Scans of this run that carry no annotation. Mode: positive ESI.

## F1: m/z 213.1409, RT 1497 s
103.9627 46
108.0789 54
109.0641 100
111.0493 47
115.0489 86
117.0621 52
122.0674 75
129.9271 54
130.0611 60
141.0751 46
142.0545 90
154.0844 49
158.0901 79
184.1087 87

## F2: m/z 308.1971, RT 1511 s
108.0561 26
119.0842 27
121.0568 27
123.0799 25
133.0901 50
137.0877 26
139.0786 39
152.9872 31
161.0602 30
171.0807 41
188.9080 36
188.9849 35
196.1307 100
232.8620 31

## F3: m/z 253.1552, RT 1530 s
107.0822 52
111.0453 25
116.9929 35
118.9217 26
120.9517 27
120.9899 30
130.0813 45
134.8995 32
135.0749 25
137.0978 26
140.9610 44
144.9611 100
149.0723 28
172.9540 96

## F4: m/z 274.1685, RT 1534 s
105.0319 34
107.0875 32
109.0613 25
111.0823 20
113.9468 19
119.0882 22
122.9513 27
123.0796 42
131.0898 23
144.9628 50
147.1180 19
152.9056 22
172.9542 100
174.9556 27

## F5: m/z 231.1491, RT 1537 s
104.0516 67
105.0658 38
109.0640 54
110.9781 37
111.9857 89
117.0686 37
118.0717 100
131.0689 45
132.9009 35
134.8970 52
145.9572 37
146.9570 84
148.0662 39
174.9468 58

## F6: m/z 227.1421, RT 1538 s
100.9279 42
100.9552 37
105.0697 100
107.0826 66
108.9827 55
109.0683 49
118.0707 35
119.0933 25
120.9727 18
123.0861 54
129.0565 41
134.8897 35
144.9609 88
172.9515 21

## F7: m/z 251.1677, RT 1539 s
100.9268 54
103.0560 46
104.0037 46
105.0736 56
107.0838 89
110.0983 55
116.9958 91
119.0801 100
123.0794 42
130.0869 52
134.8938 63
137.0930 39
149.9157 49
152.9001 36

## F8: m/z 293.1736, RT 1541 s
100.9236 72
105.0305 61
105.0701 81
107.0786 100
121.0816 98
123.0804 87
130.9787 64
135.1187 67
149.0564 79
157.1057 61
163.0074 68
165.0605 66
178.8762 66
233.1489 64

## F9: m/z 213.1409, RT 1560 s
105.0649 100
105.0952 31
107.0799 28
113.9503 65
115.0550 52
118.9161 38
121.0711 32
128.0672 22
130.0721 23
131.0508 25
131.9273 79
134.0928 41
159.0557 48
185.0652 22

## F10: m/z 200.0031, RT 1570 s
103.0522 48
109.0633 52
110.0789 42
112.9693 89
113.9604 87
115.9765 46
116.9659 63
122.9515 40
128.0591 50
130.8868 45
133.0858 49
155.0884 83
157.0875 94
184.1094 100

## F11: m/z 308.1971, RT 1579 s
101.0592 43
105.0745 20
111.9685 21
119.0840 13
121.1022 14
123.0801 24
131.0816 16
132.0781 17
136.9291 35
144.9171 23
160.0750 30
177.0941 17
196.1312 100
225.1176 15

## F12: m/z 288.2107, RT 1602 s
105.0682 79
106.0596 41
107.0873 100
109.0635 77
109.1041 79
111.0439 50
111.0875 42
119.0825 52
123.0782 38
123.1117 42
133.1039 48
135.0845 36
139.0858 49
154.1067 52

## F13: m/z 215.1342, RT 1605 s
100.9327 63
103.0514 45
106.0703 30
106.9464 26
114.0372 24
115.0505 34
119.0173 39
119.0773 28
123.0824 39
131.0794 55
133.9216 29
144.0702 100
145.0878 36
167.0781 40

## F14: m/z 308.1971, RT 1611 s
101.0567 48
109.0597 44
118.9164 80
120.8785 41
123.0525 50
126.1115 41
128.9443 60
130.0666 47
144.0905 63
188.9104 40
191.8378 48
195.0707 54
196.1316 100
197.1319 58

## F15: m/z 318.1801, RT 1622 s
100.9323 65
105.0688 73
107.0812 76
109.0578 93
120.9538 76
123.0834 82
124.0800 72
133.0616 100
147.8924 46
154.9007 63
156.8786 80
160.1204 62
189.1836 59
194.8752 52

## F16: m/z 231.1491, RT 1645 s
108.9801 27
110.1050 18
110.9743 19
117.0663 18
118.0677 24
121.0606 19
128.0518 22
130.0591 32
131.0724 26
144.0793 22
145.0739 25
146.9552 100
147.9559 19
159.0995 26

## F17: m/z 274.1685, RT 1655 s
100.9658 30
105.0331 78
105.0697 73
109.0991 36
119.0790 48
132.9668 30
138.9186 28
144.9114 30
144.9564 40
148.9051 57
159.0813 32
172.9517 100
172.9909 29
174.9511 61

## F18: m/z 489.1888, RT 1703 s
101.0606 8
113.0737 8
255.1129 21
267.1192 14
269.1437 10
283.1165 100
284.1289 13
299.1154 27
300.1197 10
311.1508 45
312.1531 48
349.1013 7
461.1825 23
489.1921 9

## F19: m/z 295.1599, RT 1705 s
109.0650 83
119.0123 90
121.0987 100
123.0451 62
123.0750 83
129.0718 95
129.9470 60
133.0541 57
133.1031 59
135.0772 77
140.9546 52
155.0807 58
157.9589 63
201.0852 50

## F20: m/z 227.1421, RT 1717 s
100.9343 30
105.0715 45
108.9829 69
109.0643 70
109.0951 41
111.0857 13
119.0862 49
121.1032 16
123.0747 20
131.0697 22
144.9582 100
148.9111 16
157.9040 23
201.1062 16

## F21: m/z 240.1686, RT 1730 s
100.9297 40
105.0728 100
107.9996 37
109.0681 70
110.0956 64
113.9611 36
114.9885 40
119.0830 59
123.0752 96
123.1059 35
124.0771 60
125.0566 39
130.0697 38
166.0595 38

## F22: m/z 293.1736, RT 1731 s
101.0567 45
111.0356 49
113.9721 40
119.0885 41
123.0493 51
123.0780 100
125.1035 61
134.0562 39
136.9304 46
139.0734 71
142.0705 57
152.9037 64
157.0482 67
159.1171 78

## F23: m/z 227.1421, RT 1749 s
100.9507 34
105.0703 30
108.9824 100
109.0635 28
109.0988 13
110.0660 14
119.0915 10
122.0665 11
123.0762 16
123.1039 10
134.8913 17
144.9583 61
157.0898 12
172.1108 11

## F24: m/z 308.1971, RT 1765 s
101.0548 52
105.0672 44
112.0539 40
123.0824 100
131.0780 39
141.0626 45
142.0750 43
142.9476 46
144.9117 46
145.0846 40
145.9127 43
146.9941 51
196.1276 96
197.1254 41

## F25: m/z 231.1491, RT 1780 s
100.9295 52
100.9629 22
117.0627 25
118.0575 31
119.0887 35
120.0791 28
121.0850 29
122.9678 27
130.0661 47
134.8934 35
146.0676 22
146.9545 100
148.0740 27
190.0975 24

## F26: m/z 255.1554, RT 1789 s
105.0728 6
107.0829 6
108.9821 17
111.0427 4
120.9516 7
121.0686 4
123.0776 5
137.0960 4
142.9910 5
144.9597 100
145.0522 5
146.9608 5
172.9561 89
173.9630 4

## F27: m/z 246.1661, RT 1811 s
100.9265 100
103.0508 49
105.0680 45
107.0916 50
109.0703 43
111.0410 27
113.9634 26
117.0621 44
128.8730 27
133.0828 23
135.0506 28
141.0621 33
144.9953 22
145.0951 44

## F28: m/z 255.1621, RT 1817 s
105.0674 8
107.0862 5
108.9828 18
116.9946 6
119.0844 12
123.0792 10
126.9912 4
135.0861 4
137.0821 4
144.9607 100
145.9662 6
146.9563 10
172.9559 100
174.9504 8

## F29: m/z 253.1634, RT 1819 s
105.0685 100
107.0847 17
109.0635 20
109.0960 20
116.9848 15
119.0840 23
121.1021 21
122.0910 15
123.0803 45
123.1121 21
129.0726 27
142.0721 16
144.9602 25
172.9560 15

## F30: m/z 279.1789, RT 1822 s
107.0518 57
107.0821 83
109.0637 84
114.9905 67
121.0878 55
134.8941 86
143.0757 85
144.9165 85
145.0912 95
146.0671 66
149.0221 100
151.0781 62
164.1093 93
176.9435 48

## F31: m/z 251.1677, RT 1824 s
105.0674 100
107.0882 56
108.0879 54
109.0886 52
111.0801 42
116.9850 53
117.0685 37
118.9268 38
136.0617 37
136.9313 40
137.0786 38
150.0558 49
159.0981 37
179.0896 51

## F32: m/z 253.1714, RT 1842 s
105.0670 48
109.0679 60
109.0958 73
111.0422 69
115.0491 50
119.0824 100
123.0832 58
128.0586 55
129.0679 43
131.0805 49
133.0979 49
149.0996 41
172.9534 94
209.0700 45

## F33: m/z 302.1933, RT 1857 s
109.0947 66
117.0683 77
118.0817 50
119.0833 62
121.0963 100
123.0477 56
123.0759 83
123.1090 67
133.0907 70
156.9339 76
162.0989 56
172.9553 64
221.8828 56
228.1391 69

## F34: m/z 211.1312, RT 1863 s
105.0673 50
106.0796 44
107.0841 38
109.0617 73
109.0947 72
114.9357 49
116.0614 61
122.0989 38
122.9411 43
131.9298 100
134.8909 77
156.0862 61
159.0712 54
196.1166 42

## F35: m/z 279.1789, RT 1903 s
100.9324 68
106.0625 46
107.0835 60
121.0995 70
123.0775 75
123.9799 59
131.0867 57
136.9343 91
138.8899 68
144.9055 70
152.8854 52
156.0750 100
159.1063 53
163.1093 48

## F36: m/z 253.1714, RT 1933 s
105.0714 100
107.0821 45
109.1022 48
111.0802 48
115.0524 29
116.9902 45
119.0489 25
119.0869 73
125.0561 35
137.0943 52
144.9642 36
153.0632 27
156.0565 39
172.9533 54

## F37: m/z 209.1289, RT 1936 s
105.0318 58
106.0629 65
107.0753 100
112.9895 81
116.0585 75
118.9232 70
120.9910 67
121.0823 87
123.0810 59
129.9368 72
134.8927 78
137.0880 57
149.0839 72
151.0502 57

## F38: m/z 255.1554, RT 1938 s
105.0680 6
108.9850 19
109.0679 9
109.1010 7
111.0436 9
123.0800 4
129.0676 5
144.9595 100
145.0953 6
145.9625 5
146.9562 8
172.9562 95
173.9593 9
174.9517 5

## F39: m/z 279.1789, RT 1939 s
107.0862 99
109.0999 54
110.0660 67
116.9263 100
118.9225 54
119.0830 100
123.0817 77
124.0901 40
130.9166 39
134.9104 40
141.0622 39
149.9564 41
181.0543 58
195.1098 77

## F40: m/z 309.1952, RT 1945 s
109.0667 54
109.0991 41
111.0412 34
120.0845 34
123.0785 100
133.1053 53
136.9213 58
138.9776 68
154.9234 66
156.1002 62
158.1060 51
164.9123 33
183.0786 41
197.8391 46

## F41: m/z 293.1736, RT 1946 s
105.0348 41
105.0697 66
106.0730 57
109.0608 77
121.0997 64
123.0804 100
124.0781 79
130.0699 58
135.0477 36
141.0529 37
152.8986 57
201.1192 59
202.9116 51
252.1445 37

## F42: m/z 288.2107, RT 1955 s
105.0665 71
109.0996 100
111.0435 37
111.0787 50
119.0893 64
121.0977 99
122.0800 43
123.0784 44
123.1115 55
127.0061 41
128.9471 47
136.0934 41
144.9184 36
172.1102 43

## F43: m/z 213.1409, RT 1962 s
100.9228 37
103.0043 63
109.0998 87
114.9440 44
117.0632 90
120.0774 37
120.9492 100
122.9390 39
123.0147 49
125.9700 40
131.9267 67
132.9033 35
137.0918 43
157.0833 60

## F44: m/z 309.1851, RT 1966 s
105.0675 44
107.0835 100
113.9627 37
117.0651 44
120.0424 52
123.0774 79
133.0947 45
136.9310 53
138.9899 38
149.0934 53
152.9067 51
158.1096 37
196.1286 56
197.1348 35

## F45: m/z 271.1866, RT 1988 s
105.0670 55
107.0823 44
109.0955 31
111.0396 100
111.0671 37
119.0866 35
121.1028 36
123.0775 71
124.0208 36
135.0770 31
140.0845 28
152.9024 71
156.9072 25
172.9542 29

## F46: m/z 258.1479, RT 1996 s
108.9885 10
116.0505 10
144.9552 31
145.9607 12
146.9563 100
147.9561 9
152.0572 24
172.9504 17
173.9655 11
174.9495 74
175.0646 9
176.9426 33
203.1622 12
248.0371 10

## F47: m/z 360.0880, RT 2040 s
125.1071 26
126.0947 7
144.9608 15
146.9580 10
172.9559 100
173.9592 9
174.9525 71
175.9566 4

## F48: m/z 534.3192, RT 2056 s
104.1068 78
105.1108 6
124.9986 20
166.0614 5
184.0733 100
184.1921 4
185.0739 8

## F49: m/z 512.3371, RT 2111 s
104.1072 100
105.1107 7
125.0002 24
166.0617 9
184.0730 92
184.1912 3
185.0765 8

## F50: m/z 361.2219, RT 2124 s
111.0077 100
111.0981 4
112.0098 4
129.0195 47
130.0193 4
139.0032 34

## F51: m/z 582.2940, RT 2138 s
104.1060 100
105.1084 10
123.0820 4
126.0536 4
131.0782 4
184.0731 15
229.1390 10
241.2096 3
255.2307 9
283.2615 14
311.2943 17

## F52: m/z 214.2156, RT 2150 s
113.9557 26
113.9717 25
121.0842 75
122.0657 96
123.0028 26
133.8636 24
144.0324 51
160.1079 27
162.9927 100
183.1786 43
186.2353 29
190.9114 24
212.1644 26

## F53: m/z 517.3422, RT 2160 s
104.1076 71
124.9999 18
166.0625 5
184.0735 100
184.1911 6

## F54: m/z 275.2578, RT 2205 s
109.0980 100
121.0504 39
129.0645 34
130.0569 37
131.0842 33
133.0977 46
135.1189 75
149.0187 69
149.0463 47
172.0961 51
172.9504 71
198.1109 38
227.0801 44
260.1203 34

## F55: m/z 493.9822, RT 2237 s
104.1072 74
125.0002 21
166.0628 6
184.0735 100
184.1908 7

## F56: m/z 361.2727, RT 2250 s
103.0921 37
104.1053 100
105.0677 58
107.0785 29
111.0043 66
112.9874 49
121.0981 42
125.0021 31
125.1016 27
126.0016 47
129.0573 35
132.0779 51
174.9250 25
285.1841 44

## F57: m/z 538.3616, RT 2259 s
104.1067 100
124.9995 9
184.0740 67
185.0763 5
222.9962 17
224.9900 5
228.0388 7
246.0472 36
284.0656 7
345.1796 6
405.1965 27
406.1994 7
417.1971 15
464.2724 9

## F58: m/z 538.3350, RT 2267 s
104.1073 100
125.0026 11
184.0718 75
222.9962 27
228.0404 10
246.0478 65
282.0770 6
284.0644 10
345.1755 10
404.3078 8
405.1962 57
406.1962 14
417.1913 22
464.2720 13

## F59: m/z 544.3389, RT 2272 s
104.1064 100
105.1091 4
109.1032 4
125.0001 7
146.9831 23
176.9877 3
184.0735 51
185.0768 4
339.2872 9
340.2960 4
485.2610 12

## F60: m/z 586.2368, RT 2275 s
104.1065 100
105.1097 8
124.9950 4
159.0763 4
166.0622 7
214.8921 7
272.9618 5
273.9674 22
274.9598 8
275.9666 15
314.0031 5
317.9797 3
478.3229 4

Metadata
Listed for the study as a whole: rat, mouse
Mass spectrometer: 6530 QTOF/MS
Preparation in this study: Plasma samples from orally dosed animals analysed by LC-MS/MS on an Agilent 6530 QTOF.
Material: plasma
Dataset: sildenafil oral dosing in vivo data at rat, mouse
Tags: sildenafil, in vivo, oral dosing, rat, mouse
